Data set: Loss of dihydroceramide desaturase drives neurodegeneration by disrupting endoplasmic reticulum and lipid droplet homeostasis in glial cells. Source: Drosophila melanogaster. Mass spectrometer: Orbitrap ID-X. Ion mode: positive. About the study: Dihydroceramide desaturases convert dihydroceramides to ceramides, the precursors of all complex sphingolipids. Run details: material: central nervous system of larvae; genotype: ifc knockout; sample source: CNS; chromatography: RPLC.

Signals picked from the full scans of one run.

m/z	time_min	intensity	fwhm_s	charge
732.590	18.83	1.1e7	7	1
754.572	18.84	1.8e6	7	1
1173.336	19.04	4.8e5	5	1
1146.325	19.05	4.8e5	5	1
758.606	19.08	1.1e6	6	1
774.600	19.08	1.0e6	5	1
684.203	19.36	2.7e7	6	1
712.234	19.37	9.9e5	6	1
1247.355	19.64	3.8e5	5	1
1220.344	19.65	3.3e5	5	1
1222.343	19.66	3.9e5	5	1
760.621	19.76	1.0e6	6	1
513.843	19.76	5.9e5	2	1
694.718	19.78	5.1e5	8	1
593.598	19.79	6.5e5	7	1
680.703	19.79	6.2e5	8	1
638.656	19.80	3.7e5	8	1
513.843	19.95	3.2e5	7	-
758.221	20.28	1.4e7	5	1
785.232	20.28	1.7e6	5	1
786.253	20.28	4.8e5	5	1
788.230	20.30	4.4e5	5	1
624.629	20.45	4.6e5	6	1
764.574	20.83	1.4e6	9	1
647.459	20.84	1.7e7	5	1
1362.942	20.96	7.0e5	6	1
809.484	20.98	4.5e5	6	1
832.240	21.04	3.4e6	5	1
859.251	21.04	8.0e5	5	1
1388.957	21.06	5.1e5	6	1
699.595	21.14	3.0e5	5	-
786.700	21.15	3.6e5	5	1
906.259	21.65	7.8e5	5	1
933.270	21.65	5.3e5	5	1
812.655	21.82	1.1e6	5	1
840.686	21.83	7.4e5	5	1
738.661	21.89	3.0e5	6	1
980.277	22.16	5.1e5	5	1
1007.288	22.16	4.1e5	5	1
766.692	22.46	6.2e5	6	1
794.723	22.46	5.0e5	5	1
792.707	22.52	9.9e5	6	1
820.738	22.52	7.6e5	7	1
818.723	22.55	9.7e5	7	1
846.754	22.55	7.3e5	7	1
1055.297	22.59	8.4e5	5	1
1081.307	22.59	5.8e5	6	1
1054.296	22.60	7.8e5	5	-
844.739	22.64	3.7e5	9	1
872.770	22.64	2.9e5	9	1
880.718	22.74	3.3e5	5	1
1128.315	22.94	1.2e6	5	1
1155.325	22.94	8.7e5	5	1
1169.341	22.94	3.3e5	6	1
794.723	22.97	8.1e5	5	1
822.753	22.97	5.8e5	5	1
820.739	22.99	1.7e6	5	1
890.817	22.99	3.8e5	5	1
848.769	23.00	1.3e6	5	1
825.694	23.01	3.6e5	5	-
846.754	23.04	1.6e6	6	1
874.785	23.04	1.2e6	6	1
916.832	23.04	3.5e5	6	1
851.710	23.04	3.5e5	6	1
872.770	23.09	4.7e5	6	1
900.801	23.10	3.5e5	6	1
1202.333	23.22	1.5e6	5	1
1229.344	23.22	8.7e5	6	1
1243.360	23.22	3.6e5	5	1
822.754	23.38	5.3e5	5	1
850.784	23.38	4.3e5	5	1
848.770	23.41	1.4e6	5	1
876.800	23.41	1.0e6	5	1
918.848	23.41	3.6e5	4	1
874.785	23.43	8.7e5	5	1
902.817	23.44	6.9e5	5	1
1276.352	23.46	1.5e6	5	1
1303.363	23.46	7.8e5	5	1
1317.378	23.46	3.9e5	5	1
1350.371	23.64	1.2e6	4	1
1378.383	23.64	8.5e5	4	1
1392.397	23.64	3.9e5	4	1
1377.381	23.65	5.9e5	4	-
876.801	23.76	3.3e5	5	1
1424.389	23.82	5.8e5	5	1
1451.400	23.82	3.2e5	6	1
1499.409	23.99	4.8e5	5	-
1498.408	23.99	3.2e5	4	-
764.574	25.38	2.2e6	2	1
616.463	25.38	8.5e5	2	1
572.437	25.38	8.0e5	2	1
660.489	25.38	7.9e5	2	1
704.515	25.38	7.6e5	2	1
528.411	25.38	7.3e5	2	1
748.542	25.38	6.8e5	2	1
792.568	25.38	5.7e5	2	1
484.385	25.38	5.5e5	2	1
332.331	25.38	5.1e5	2	1
482.405	25.38	5.0e5	2	1
663.454	25.38	4.9e5	2	1
